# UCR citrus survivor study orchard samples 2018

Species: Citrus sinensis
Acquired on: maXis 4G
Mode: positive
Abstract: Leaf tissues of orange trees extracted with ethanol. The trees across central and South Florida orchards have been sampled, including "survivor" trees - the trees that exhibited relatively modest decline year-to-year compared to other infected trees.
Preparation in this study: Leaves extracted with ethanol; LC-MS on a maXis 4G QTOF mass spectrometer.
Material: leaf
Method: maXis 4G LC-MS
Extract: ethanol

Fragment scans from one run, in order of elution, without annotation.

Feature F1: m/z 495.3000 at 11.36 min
81.071 (59), 97.062 (47), 137.055 (46), 195.098 (84), 205.084 (66), 234.123 (77), 235.137 (57), 250.163 (195), 251.075 (58), 251.091 (69), 265.081 (199), 266.092 (82), 267.094 (128), 313.269 (68), 335.126 (262), 336.138 (88), 340.151 (47), 363.280 (55), 364.100 (60), 493.299 (58), 493.388 (156), 495.300 (999)

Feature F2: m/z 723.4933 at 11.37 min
81.069 (180), 148.997 (332), 149.094 (158), 217.121 (144), 255.077 (170), 327.158 (150), 335.122 (162), 408.222 (184), 422.264 (178), 483.342 (306), 484.346 (152), 497.265 (221), 577.522 (132), 597.482 (999), 598.486 (662), 599.509 (369), 600.515 (353), 601.519 (130), 720.385 (128), 721.328 (180), 721.477 (420), 723.488 (719)

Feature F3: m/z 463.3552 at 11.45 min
131.069 (38), 135.978 (40), 137.124 (36), 158.066 (35), 161.135 (50), 182.978 (36), 188.007 (39), 203.801 (41), 205.088 (38), 267.000 (39), 269.103 (52), 277.179 (34), 281.085 (38), 282.113 (38), 324.091 (43), 347.179 (49), 365.354 (39), 423.324 (50), 443.226 (46), 446.204 (47), 461.355 (111), 463.351 (999)

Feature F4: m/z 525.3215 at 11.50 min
123.044 (15), 155.105 (8), 164.148 (9), 185.135 (8), 211.095 (7), 229.078 (11), 265.078 (19), 266.084 (8), 267.116 (12), 269.138 (8), 281.075 (14), 282.079 (8), 295.121 (7), 369.203 (13), 387.241 (6), 522.595 (14), 523.129 (9), 523.251 (14), 523.307 (127), 523.423 (7), 523.598 (11), 525.323 (999)

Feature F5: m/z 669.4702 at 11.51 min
85.064 (25), 159.113 (24), 161.131 (32), 183.100 (31), 201.043 (23), 243.169 (60), 272.055 (45), 272.087 (26), 313.164 (55), 333.204 (97), 335.125 (59), 345.239 (115), 349.137 (38), 352.197 (24), 389.228 (56), 428.295 (27), 450.343 (23), 491.354 (20), 597.408 (27), 667.368 (27), 667.469 (20), 669.469 (999)

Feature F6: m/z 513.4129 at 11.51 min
107.050 (86), 111.120 (52), 123.044 (74), 142.996 (52), 151.115 (64), 161.131 (53), 167.011 (62), 191.037 (65), 225.000 (70), 237.120 (59), 256.264 (150), 258.267 (52), 259.097 (61), 261.180 (67), 269.076 (58), 283.261 (116), 313.093 (53), 385.161 (67), 467.226 (67), 511.296 (750), 511.392 (55), 513.413 (999)

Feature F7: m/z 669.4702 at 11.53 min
123.043 (73), 123.076 (48), 125.058 (67), 153.094 (41), 155.001 (41), 229.086 (64), 243.170 (184), 272.058 (86), 282.703 (37), 333.204 (162), 335.125 (69), 337.275 (68), 345.240 (220), 346.243 (73), 367.176 (45), 389.241 (92), 531.399 (41), 666.371 (43), 667.327 (47), 667.366 (162), 667.454 (99), 669.469 (999)

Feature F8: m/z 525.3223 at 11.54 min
81.071 (9), 123.043 (9), 165.092 (6), 179.108 (7), 203.064 (8), 237.115 (7), 259.096 (6), 265.092 (15), 266.081 (11), 267.098 (8), 268.173 (7), 281.074 (8), 371.290 (6), 379.214 (6), 421.298 (6), 491.320 (8), 522.395 (7), 522.606 (15), 522.678 (6), 523.275 (20), 523.322 (16), 525.323 (999)

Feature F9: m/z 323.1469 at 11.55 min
153.068 (92), 173.062 (92), 183.077 (82), 209.056 (56), 211.071 (61), 213.056 (132), 215.072 (59), 221.873 (50), 225.098 (48), 237.106 (46), 238.155 (59), 239.072 (253), 241.048 (81), 252.086 (48), 255.070 (80), 281.079 (108), 285.108 (81), 297.107 (133), 299.988 (75), 300.116 (48), 321.153 (73), 323.147 (999)

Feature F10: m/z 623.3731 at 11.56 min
121.062 (30), 123.040 (28), 145.104 (44), 201.049 (34), 217.121 (72), 233.115 (43), 249.227 (30), 263.121 (28), 267.092 (41), 338.105 (36), 381.214 (34), 403.190 (619), 404.198 (157), 405.186 (28), 447.222 (29), 494.395 (40), 495.410 (41), 620.450 (41), 621.302 (77), 621.387 (68), 621.439 (51), 623.371 (999)

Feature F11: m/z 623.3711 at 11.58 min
403.187 (619), 404.193 (176), 621.309 (29), 623.370 (999)

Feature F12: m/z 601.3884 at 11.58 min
269.081 (52), 283.094 (54), 297.147 (47), 325.144 (136), 339.161 (74), 353.209 (42), 381.207 (999), 382.211 (306), 383.213 (60), 601.389 (440)

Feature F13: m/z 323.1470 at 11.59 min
174.967 (60), 194.056 (54), 209.078 (63), 211.076 (108), 217.048 (75), 225.087 (55), 225.143 (55), 239.075 (134), 243.064 (75), 253.086 (162), 255.064 (266), 268.058 (75), 281.080 (297), 297.110 (200), 299.092 (62), 301.172 (57), 303.191 (60), 311.138 (62), 320.153 (63), 321.154 (63), 321.202 (60), 323.147 (999)

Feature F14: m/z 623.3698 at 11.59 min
403.188 (629), 404.191 (217), 405.194 (50), 494.391 (28), 581.319 (31), 621.315 (31), 621.363 (31), 623.371 (999)

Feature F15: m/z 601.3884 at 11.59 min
97.065 (46), 107.085 (44), 325.144 (115), 339.153 (73), 345.243 (54), 353.212 (44), 381.164 (49), 381.207 (999), 382.208 (228), 599.469 (59), 601.395 (274)

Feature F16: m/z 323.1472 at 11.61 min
128.064 (80), 145.062 (55), 167.053 (65), 169.066 (57), 177.086 (74), 179.069 (55), 181.062 (55), 181.087 (78), 194.101 (65), 199.080 (61), 203.033 (60), 215.891 (86), 235.104 (66), 241.047 (80), 271.100 (78), 281.079 (337), 282.080 (121), 285.108 (66), 297.113 (149), 318.104 (57), 321.165 (141), 323.150 (999)

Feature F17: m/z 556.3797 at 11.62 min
121.031 (321), 123.038 (259), 161.133 (285), 166.049 (705), 193.051 (184), 197.125 (223), 243.100 (172), 282.275 (330), 310.110 (520), 313.141 (318), 328.197 (175), 338.104 (241), 339.113 (170), 377.266 (455), 381.213 (375), 382.210 (181), 396.195 (175), 396.255 (999), 397.194 (416), 397.253 (717), 487.178 (232), 554.212 (413)

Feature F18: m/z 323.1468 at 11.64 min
81.032 (49), 159.119 (48), 186.072 (54), 189.092 (49), 194.066 (83), 211.076 (91), 213.054 (135), 225.107 (49), 230.095 (91), 239.070 (76), 241.049 (67), 255.063 (56), 267.058 (57), 269.075 (55), 271.095 (70), 281.077 (67), 282.081 (51), 283.084 (59), 294.071 (55), 297.114 (298), 321.165 (48), 323.148 (999)

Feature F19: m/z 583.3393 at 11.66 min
137.056 (21), 181.094 (17), 209.073 (37), 265.083 (190), 266.085 (54), 267.082 (22), 340.122 (31), 373.113 (16), 420.190 (19), 460.270 (20), 469.223 (19), 479.217 (21), 494.245 (70), 495.246 (43), 497.240 (17), 512.253 (101), 513.262 (138), 514.265 (45), 554.590 (17), 580.398 (23), 581.325 (225), 583.340 (999)

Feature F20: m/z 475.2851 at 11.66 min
81.069 (43), 174.065 (50), 215.069 (89), 217.047 (60), 249.170 (42), 251.067 (144), 257.082 (168), 259.102 (70), 271.098 (111), 313.144 (999), 314.149 (220), 473.320 (48)

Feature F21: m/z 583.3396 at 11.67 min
159.115 (11), 161.120 (9), 244.066 (10), 265.083 (204), 266.086 (25), 283.094 (9), 408.239 (10), 451.182 (13), 479.214 (33), 494.242 (34), 495.246 (37), 497.212 (10), 512.256 (59), 513.261 (80), 514.263 (34), 526.233 (13), 545.300 (10), 566.400 (10), 581.237 (11), 581.323 (127), 581.470 (9), 583.341 (999)

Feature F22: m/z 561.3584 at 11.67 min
173.064 (98), 189.053 (146), 193.100 (95), 203.033 (149), 251.106 (123), 279.100 (390), 280.104 (140), 305.117 (240), 317.113 (256), 319.135 (212), 321.115 (125), 329.114 (142), 331.130 (78), 333.110 (78), 335.131 (109), 345.148 (82), 357.154 (172), 543.347 (999), 544.349 (390), 559.301 (100), 559.401 (456), 559.553 (80)

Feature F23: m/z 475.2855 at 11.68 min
149.125 (49), 173.095 (54), 215.068 (66), 251.068 (291), 257.081 (166), 269.077 (63), 271.096 (209), 313.145 (999), 314.144 (193), 315.146 (71), 473.204 (58)

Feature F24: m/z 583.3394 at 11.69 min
181.084 (7), 209.074 (16), 221.127 (8), 243.174 (16), 253.153 (9), 265.084 (143), 266.085 (34), 276.097 (9), 281.184 (8), 289.084 (8), 298.349 (7), 311.138 (11), 341.252 (9), 351.837 (9), 405.248 (8), 494.240 (21), 512.249 (20), 513.266 (38), 580.327 (8), 581.323 (88), 581.417 (13), 583.341 (999)

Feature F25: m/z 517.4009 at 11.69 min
95.014 (36), 137.057 (49), 181.084 (35), 227.175 (35), 241.105 (35), 251.124 (37), 255.123 (38), 257.078 (55), 259.098 (50), 269.135 (35), 274.076 (55), 299.146 (37), 313.146 (36), 314.153 (52), 403.207 (45), 414.238 (35), 435.042 (41), 449.267 (47), 515.245 (139), 515.348 (41), 515.445 (63), 517.399 (999)

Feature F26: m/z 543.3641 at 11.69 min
121.028 (999), 122.031 (176), 189.092 (234), 215.103 (54), 229.049 (51), 257.081 (97), 305.117 (48), 337.144 (47), 540.374 (45), 541.318 (66)

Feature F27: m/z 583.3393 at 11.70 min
83.088 (13), 99.023 (11), 131.050 (19), 148.053 (21), 151.074 (10), 161.132 (19), 162.062 (11), 181.086 (14), 201.065 (14), 229.088 (16), 253.108 (12), 265.083 (225), 266.090 (26), 324.084 (11), 325.163 (14), 340.129 (10), 351.175 (22), 411.245 (13), 512.248 (28), 581.323 (62), 581.402 (20), 583.338 (999)

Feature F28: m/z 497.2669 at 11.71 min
163.149 (95), 166.051 (65), 192.075 (75), 216.029 (75), 237.107 (88), 239.076 (88), 243.103 (119), 247.050 (67), 247.144 (65), 259.095 (105), 265.082 (102), 267.094 (114), 311.152 (88), 318.791 (68), 334.148 (67), 335.125 (999), 336.132 (304), 455.369 (67), 494.251 (72), 495.210 (107), 495.275 (140), 497.264 (362)

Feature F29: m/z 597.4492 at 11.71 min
121.030 (88), 161.134 (65), 164.071 (56), 226.099 (40), 269.120 (61), 273.152 (63), 283.094 (84), 297.109 (78), 306.279 (40), 310.313 (41), 311.304 (47), 313.142 (41), 325.141 (155), 339.155 (59), 340.154 (41), 351.156 (44), 375.252 (497), 376.248 (91), 381.206 (999), 382.210 (121), 597.450 (60)

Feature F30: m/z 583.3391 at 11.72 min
81.031 (13), 132.056 (10), 137.059 (12), 148.052 (15), 149.098 (10), 161.132 (14), 177.129 (11), 195.063 (12), 217.071 (10), 227.115 (10), 264.269 (16), 265.084 (186), 266.083 (28), 268.132 (16), 311.144 (12), 512.251 (19), 568.377 (10), 570.520 (23), 580.463 (10), 581.320 (39), 581.433 (13), 583.340 (999)
